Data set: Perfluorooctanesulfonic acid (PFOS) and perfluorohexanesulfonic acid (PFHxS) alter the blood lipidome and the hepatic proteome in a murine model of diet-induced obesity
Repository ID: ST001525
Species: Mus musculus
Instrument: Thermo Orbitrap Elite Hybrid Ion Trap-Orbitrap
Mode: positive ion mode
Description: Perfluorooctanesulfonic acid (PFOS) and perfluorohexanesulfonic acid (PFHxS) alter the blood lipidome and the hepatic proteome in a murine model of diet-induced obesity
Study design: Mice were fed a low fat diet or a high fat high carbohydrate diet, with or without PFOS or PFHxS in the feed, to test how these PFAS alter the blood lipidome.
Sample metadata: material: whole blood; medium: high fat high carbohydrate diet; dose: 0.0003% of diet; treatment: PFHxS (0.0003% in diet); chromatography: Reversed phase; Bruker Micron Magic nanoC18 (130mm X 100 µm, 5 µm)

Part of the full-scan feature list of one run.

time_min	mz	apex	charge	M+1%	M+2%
32.35	434.882	2.2e3	-	-	-
32.35	452.870	2.1e3	-	-	-
32.35	454.867	1.4e3	-	-	-
32.35	450.873	1.0e3	-	-	-
32.35	607.210	8.6e2	-	-	-
32.41	653.124	1.5e3	-	-	-
32.57	571.323	8.4e2	-	-	-
32.60	430.888	4.8e3	-	-	-
32.60	432.885	3.6e3	-	-	-
32.60	428.891	2.5e3	-	-	-
32.60	452.870	1.7e3	-	-	-
32.62	702.213	1.4e3	-	-	-
32.62	597.133	7.0e2	-	-	-
32.67	733.174	7.4e2	-	-	-
32.78	683.421	6.6e2	-	-	-
32.87	441.210	1.5e3	-	-	-
32.92	448.099	7.8e2	-	-	-
32.92	667.429	6.9e2	-	-	-
32.92	393.086	6.8e2	-	-	-
32.92	746.466	6.8e2	-	-	-
32.95	511.251	7.7e2	-	-	-
32.97	542.324	2.2e3	1	36	-
32.97	462.070	1.3e3	-	-	-
32.97	614.179	1.3e3	-	-	-
32.97	711.454	1.0e3	-	-	-
32.97	385.184	9.1e2	-	-	-
33.00	505.335	4.1e3	1	25	-
33.00	440.088	3.2e3	1	25	-
33.00	692.406	7.6e2	-	-	-
33.00	584.276	7.3e2	-	-	-
33.00	655.382	7.1e2	-	-	-
33.04	539.162	3.4e3	-	-	-
33.04	664.198	2.9e3	1	55	-
33.04	500.379	1.4e3	1	31	-
33.04	580.124	8.8e2	-	-	-
33.04	636.400	8.1e2	-	-	-
33.04	387.180	6.8e2	-	-	-
33.08	675.380	8.9e2	-	-	-
33.08	483.353	8.7e2	-	-	-
33.08	766.472	7.1e2	-	-	-
33.08	645.415	6.6e2	-	-	-
33.11	540.159	1.3e3	-	-	-
33.11	497.236	7.3e2	-	-	-
33.11	465.246	6.5e2	-	-	-
33.13	427.230	7.7e2	-	-	-
33.13	713.431	6.8e2	-	-	-
33.13	449.097	6.7e2	-	-	-
33.19	579.122	2.2e3	-	-	-
33.19	524.117	1.4e3	-	-	-
33.19	658.413	1.4e3	-	-	-
33.19	391.284	1.3e3	-	-	-
33.19	592.324	1.2e3	-	-	-
33.19	617.137	9.7e2	-	-	-
33.19	689.441	9.5e2	-	-	-
33.19	657.366	7.2e2	-	-	-
33.26	541.120	1.2e4	-	-	-
33.26	394.301	6.8e3	-	-	-
33.26	432.885	5.1e3	-	-	-
33.26	430.888	5.0e3	-	-	-
33.26	615.139	3.1e3	-	-	-
33.26	428.891	2.8e3	-	-	-
33.26	469.328	2.4e3	-	-	-
33.26	434.882	2.1e3	-	-	-
33.26	452.870	2.0e3	-	-	-
33.26	399.199	1.6e3	-	-	-
33.26	624.236	9.8e2	-	-	-
33.26	517.228	8.2e2	-	-	-
33.26	417.246	7.0e2	-	-	-
33.33	776.232	1.7e3	-	-	-
33.33	675.440	9.7e2	-	-	-
33.33	832.241	7.7e2	-	-	-
33.33	611.878	6.9e2	-	-	-
33.33	578.345	6.9e2	-	-	-
33.33	591.313	6.7e2	-	-	-
33.40	610.371	1.3e3	-	-	-
33.40	721.943	8.5e2	2	83	-
33.40	435.199	8.3e2	-	-	-
33.40	423.142	7.9e2	-	-	-
33.40	631.353	6.9e2	-	-	-
33.40	433.065	6.8e2	-	-	-
33.44	385.092	2.7e3	-	-	-
33.44	638.109	8.6e2	-	-	-
33.44	557.094	8.5e2	-	-	-
33.44	724.954	8.0e2	-	-	-
33.44	483.151	7.9e2	-	-	-
33.44	479.262	7.8e2	-	-	-
33.44	560.334	7.7e2	-	-	-
33.44	678.419	6.7e2	-	-	-
33.50	383.204	2.2e3	-	-	-
33.50	616.139	1.5e3	-	-	-
33.50	471.131	9.8e2	-	-	-
33.50	666.926	9.7e2	-	-	-
33.50	401.215	7.4e2	-	-	-
33.50	470.087	7.1e2	-	-	-
33.52	469.098	1.1e4	1	25	-
33.52	432.090	1.2e3	-	-	-
33.52	437.214	1.2e3	-	-	-
33.52	639.088	9.6e2	-	-	-
33.52	609.309	6.8e2	-	-	-
33.56	375.214	3.7e3	-	-	-
33.56	543.117	3.6e3	1	33	-
33.56	415.273	1.2e3	-	-	-
33.56	455.313	1.1e3	-	-	-
33.56	549.037	1.1e3	-	-	-
33.56	574.312	1.0e3	-	-	-
33.56	698.468	8.6e2	-	-	-
33.56	590.426	6.7e2	-	-	-
33.62	431.261	4.3e3	1	25	23
33.62	358.071	4.2e3	-	-	-
33.62	357.203	2.8e3	-	-	-
33.62	503.318	2.3e3	-	-	-
33.62	481.064	1.1e3	-	-	-
33.62	655.904	1.1e3	-	-	-
33.62	475.267	1.1e3	-	-	-
33.62	447.345	1.1e3	-	-	-
33.62	477.035	1.0e3	-	-	-
33.62	517.102	9.4e2	-	-	-
33.62	395.241	8.6e2	-	-	-
33.66	542.120	4.2e3	-	-	-
33.66	417.039	2.1e3	-	-	-
33.66	365.157	2.1e3	-	-	-
33.66	710.952	1.1e3	2	79	-
33.66	680.928	1.1e3	-	-	-
33.66	649.242	7.8e2	-	-	-
33.66	607.115	7.7e2	-	-	-
33.66	531.027	6.7e2	-	-	-
33.68	399.021	8.3e3	1	23	-
33.68	377.230	2.7e3	-	-	-
33.68	369.125	1.1e3	-	-	-
33.68	391.173	9.9e2	-	-	-
33.71	414.269	1.0e4	-	-	-
33.71	441.297	6.4e3	-	-	-
33.71	475.018	5.2e3	1	29	19
33.71	351.178	4.8e3	1	21	-
33.71	401.036	4.2e3	1	30	24
33.71	409.115	2.0e3	-	-	-
33.71	421.329	1.9e3	-	-	-
33.71	367.209	1.8e3	-	-	-
33.71	405.188	1.4e3	-	-	-
33.71	369.225	1.4e3	-	-	-
33.71	419.204	1.2e3	-	-	-
33.71	397.096	1.1e3	-	-	-
33.71	350.166	9.6e2	-	-	-
33.71	697.361	8.0e2	-	-	-
33.74	455.225	9.1e3	1	20	-
33.74	363.177	3.6e3	-	-	-
33.74	503.134	3.3e3	1	35	-
33.74	441.070	2.6e3	-	-	-
33.74	365.106	2.3e3	-	-	-
33.74	415.232	1.7e3	-	-	-
33.74	363.141	1.5e3	-	-	-
33.74	414.080	1.4e3	-	-	-
33.74	397.183	1.4e3	-	-	-
33.74	381.022	1.2e3	-	-	-
33.74	395.168	1.1e3	-	-	-
33.74	371.183	1.0e3	-	-	-
33.74	732.965	9.0e2	-	-	-
33.74	358.207	8.9e2	-	-	-
33.74	535.970	8.0e2	-	-	-
33.77	363.214	1.9e3	-	-	-
33.77	379.172	1.8e3	-	-	-
33.77	375.178	1.8e3	-	-	-
33.77	401.021	1.5e3	-	-	-
33.77	365.230	1.3e3	-	-	-
33.77	351.251	1.1e3	-	-	-
33.77	453.209	1.1e3	-	-	-
33.81	414.061	4.3e3	-	-	-
33.81	381.261	2.1e3	-	-	-
33.81	407.204	1.9e3	-	-	-
33.81	442.301	1.8e3	-	-	-
33.81	456.120	1.8e3	-	-	-
33.81	361.162	1.8e3	-	-	-
33.81	359.204	9.9e2	-	-	-
33.81	559.323	9.5e2	-	-	-
33.81	352.238	9.2e2	-	-	-
33.81	477.282	9.1e2	-	-	-
33.84	425.287	1.0e4	1	24	-
33.84	393.225	2.1e3	-	-	-
33.84	777.232	1.2e3	-	-	-
33.84	702.439	1.2e3	-	-	-
33.84	417.225	1.1e3	-	-	-
33.84	543.099	8.4e2	-	-	-
33.87	413.096	9.4e3	-	-	-
33.87	362.024	4.2e3	-	-	-
33.87	457.128	3.2e3	-	-	-
33.87	381.188	2.2e3	-	-	-
33.87	385.235	2.1e3	-	-	-
33.87	567.048	1.7e3	-	-	-
33.87	352.981	1.6e3	-	-	-
33.87	393.189	1.5e3	-	-	-
33.87	381.225	1.1e3	-	-	-
33.87	493.029	1.1e3	-	-	-
33.89	357.050	5.3e3	-	-	-
33.89	850.249	4.3e3	-	-	-
33.89	425.215	4.0e3	-	-	-
33.89	359.240	4.0e3	-	-	-
33.89	359.218	2.3e3	-	-	-
33.89	373.199	1.9e3	-	-	-
33.89	389.193	1.7e3	-	-	-
33.89	353.157	1.6e3	-	-	-
33.89	608.355	1.3e3	-	-	-
33.89	503.085	1.1e3	-	-	-
33.89	358.048	1.0e3	-	-	-
33.89	479.110	1.0e3	-	-	-
33.89	677.917	9.7e2	-	-	-
33.93	383.156	2.4e3	-	-	-
33.93	501.108	1.7e3	-	-	-
33.93	576.329	1.3e3	-	-	-
33.93	359.182	1.2e3	-	-	-
33.93	433.219	1.0e3	-	-	-
33.93	383.167	9.9e2	-	-	-
33.93	395.080	8.2e2	-	-	-
33.93	502.087	8.0e2	-	-	-
33.99	455.225	1.1e4	-	-	-
33.99	377.193	2.1e3	-	-	-
33.99	353.146	1.8e3	-	-	-
33.99	363.022	1.5e3	-	-	-
33.99	416.069	1.5e3	-	-	-
33.99	387.235	1.1e3	-	-	-
33.99	549.074	8.5e2	-	-	-
33.99	351.087	8.3e2	-	-	-
34.04	389.251	1.2e4	-	-	-
34.04	367.136	1.2e4	-	-	-
34.04	353.173	1.1e4	-	-	-
34.04	351.214	4.3e3	-	-	-
34.04	851.250	3.3e3	-	-	-
34.04	365.136	3.0e3	-	-	-
34.04	361.032	2.2e3	-	-	-
34.04	595.158	1.5e3	-	-	-
34.04	385.005	1.4e3	-	-	-
34.04	457.117	1.2e3	-	-	-
34.04	383.098	1.1e3	-	-	-
34.04	565.052	9.7e2	-	-	-
34.04	426.218	9.3e2	-	-	-
34.04	431.240	8.7e2	-	-	-
34.04	375.078	7.4e2	-	-	-
34.11	375.155	8.1e3	-	-	-
34.11	374.113	7.5e3	-	-	-
34.11	401.160	4.1e3	-	-	-
34.11	365.193	3.6e3	-	-	-
34.11	373.220	2.3e3	-	-	-
34.11	763.197	2.3e3	-	-	-
34.11	361.198	2.2e3	-	-	-
34.11	367.173	2.2e3	-	-	-
34.11	536.333	2.2e3	-	-	-
34.11	371.277	2.0e3	-	-	-
34.11	369.188	1.8e3	-	-	-
34.11	407.241	1.8e3	-	-	-
34.11	379.209	1.8e3	-	-	-
34.11	353.194	1.7e3	-	-	-
34.11	355.245	1.2e3	-	-	-
34.11	449.287	1.2e3	-	-	-
34.11	817.211	1.1e3	-	-	-
34.11	397.096	1.1e3	-	-	-
34.11	395.117	1.0e3	-	-	-
34.11	544.338	1.0e3	-	-	-
34.11	459.096	9.6e2	-	-	-
34.19	389.112	9.2e3	1	21	19
34.19	473.039	8.2e3	1	26	-
34.19	353.040	7.6e3	1	13	-
34.19	393.014	6.2e3	-	-	-
34.19	552.329	4.5e3	1	29	-
34.19	375.097	4.1e3	-	-	-
34.19	353.230	3.8e3	-	-	-
34.19	765.154	3.8e3	1	62	50
34.19	352.267	3.7e3	-	-	-
34.19	358.248	3.4e3	-	-	-
34.19	421.256	3.1e3	-	-	-
34.19	399.005	2.9e3	-	-	-
34.19	371.163	2.7e3	-	-	-
34.19	521.117	2.6e3	1	40	-
34.19	357.147	2.2e3	-	-	-
34.19	375.251	2.0e3	-	-	-
34.19	855.204	2.0e3	1	77	50
34.19	369.125	1.8e3	-	-	-
34.19	395.204	1.6e3	-	-	-
34.19	413.007	1.5e3	-	-	-
34.19	401.230	1.5e3	-	-	-
34.19	367.073	1.4e3	-	-	-
34.19	385.178	1.2e3	-	-	-
34.19	423.136	1.0e3	-	-	-
34.19	387.097	9.9e2	-	-	-
34.19	507.065	9.5e2	-	-	-
34.19	414.206	8.1e2	-	-	-
34.27	418.995	1.3e4	1	24	-
34.27	501.077	1.1e4	1	28	-
34.27	393.286	9.2e3	1	20	-
34.27	480.157	5.5e3	1	30	25
34.27	373.081	4.9e3	-	-	-
34.27	537.148	4.8e3	-	-	-
34.27	447.099	4.3e3	1	26	-
34.27	427.058	3.9e3	-	-	-
34.27	395.259	3.6e3	-	-	-
34.27	435.235	3.0e3	-	-	-
34.27	373.105	2.9e3	-	-	-
34.27	391.209	2.4e3	-	-	-
34.27	433.047	2.2e3	-	-	-
34.27	387.180	2.1e3	-	-	-
34.27	405.225	2.1e3	-	-	-
34.27	396.975	1.9e3	-	-	-
34.27	401.058	1.9e3	-	-	-
34.27	534.254	1.8e3	-	-	-
34.27	421.219	1.7e3	-	-	-
34.27	427.088	1.7e3	-	-	-
34.27	461.212	1.6e3	-	-	-
34.27	649.240	1.5e3	-	-	-
34.27	429.246	1.5e3	-	-	-
34.27	403.246	1.5e3	-	-	-
34.27	853.248	1.3e3	-	-	-
34.27	507.084	1.0e3	-	-	-
34.27	459.271	1.0e3	-	-	-
34.27	362.326	1.0e3	-	-	-
34.27	493.013	9.7e2	-	-	-
34.27	517.227	9.0e2	-	-	-
34.27	368.991	8.1e2	-	-	-
34.32	371.241	4.1e3	-	-	-
34.32	368.103	3.0e3	-	-	-
34.32	361.267	1.9e3	-	-	-
34.32	539.145	1.5e3	-	-	-
34.32	351.142	1.4e3	-	-	-
34.32	764.196	9.8e2	-	-	-
34.38	365.170	8.1e3	-	-	-
34.38	427.193	3.3e3	-	-	-
34.38	418.048	1.6e3	-	-	-
34.38	558.420	1.1e3	-	-	-
34.38	471.078	1.0e3	-	-	-
34.38	688.938	9.4e2	-	-	-
34.38	566.118	9.1e2	-	-	-
34.42	596.144	6.3e3	1	31	-
34.42	463.302	2.6e3	-	-	-
34.42	852.247	2.3e3	-	-	-
34.42	393.084	1.6e3	-	-	-
34.42	534.318	1.5e3	-	-	-
34.42	565.087	1.1e3	-	-	-
34.42	443.083	1.1e3	-	-	-
34.42	558.170	1.1e3	-	-	-
34.44	761.200	6.6e3	1	60	-
34.44	563.375	4.3e3	1	27	-
34.44	549.055	1.5e3	-	-	-
34.44	503.084	1.5e3	-	-	-
34.44	423.148	1.4e3	-	-	-
34.44	439.136	1.1e3	-	-	-
34.44	363.141	9.0e2	-	-	-
34.47	459.078	1.8e3	-	-	-
34.47	396.068	1.5e3	-	-	-
34.47	816.214	1.4e3	-	-	-
34.47	742.494	1.3e3	-	-	-
34.47	483.151	1.1e3	-	-	-
34.47	517.065	1.0e3	-	-	-
34.47	515.122	9.8e2	-	-	-
34.50	473.076	4.3e3	1	31	-
34.50	415.201	1.8e3	-	-	-
34.50	451.230	1.5e3	-	-	-
34.50	517.102	1.2e3	-	-	-
34.50	680.426	1.2e3	-	-	-
34.50	658.411	1.1e3	-	-	-
34.50	443.031	9.8e2	-	-	-
34.50	639.407	7.8e2	-	-	-
34.50	483.115	7.5e2	-	-	-
34.53	760.199	9.9e3	-	-	-
34.53	441.152	9.7e3	1	23	-
34.53	501.086	4.8e3	1	35	-
34.53	475.037	1.6e3	-	-	-
34.53	766.529	1.5e3	-	-	-
34.53	423.199	1.3e3	-	-	-
34.53	924.268	1.2e3	-	-	-
34.53	810.555	1.1e3	-	-	-
34.53	724.451	1.1e3	-	-	-
34.53	499.145	1.0e3	-	-	-
34.57	558.317	1.3e3	-	-	-
34.57	527.158	1.2e3	-	-	-
34.57	443.047	1.0e3	-	-	-
34.57	636.399	1.0e3	-	-	-
34.57	768.153	9.5e2	-	-	-
34.57	417.225	8.9e2	-	-	-
34.57	406.351	8.8e2	-	-	-
34.62	489.113	1.6e3	-	-	-
34.62	370.314	1.5e3	-	-	-
34.62	547.094	1.5e3	-	-	-
34.62	402.988	7.9e2	-	-	-
34.68	423.235	1.7e3	-	-	-
34.68	461.161	1.4e3	-	-	-
34.68	421.256	1.3e3	-	-	-
34.68	437.214	8.7e2	-	-	-
34.72	443.150	1.1e4	1	21	-
34.72	371.122	7.1e3	1	14	-
34.72	387.088	2.6e3	-	-	-
34.72	379.263	2.2e3	-	-	-
34.72	350.145	2.0e3	-	-	-
34.72	374.080	1.4e3	-	-	-
34.72	384.080	8.7e2	-	-	-
34.72	403.209	7.9e2	-	-	-
34.79	567.047	1.5e3	-	-	-
34.79	374.102	1.5e3	-	-	-
34.79	517.227	8.3e2	-	-	-
34.87	417.039	4.4e3	-	-	-
34.87	557.172	2.9e3	-	-	-
34.87	581.103	1.3e3	-	-	-
34.93	435.134	3.1e3	-	-	-
34.93	576.104	2.9e3	-	-	-
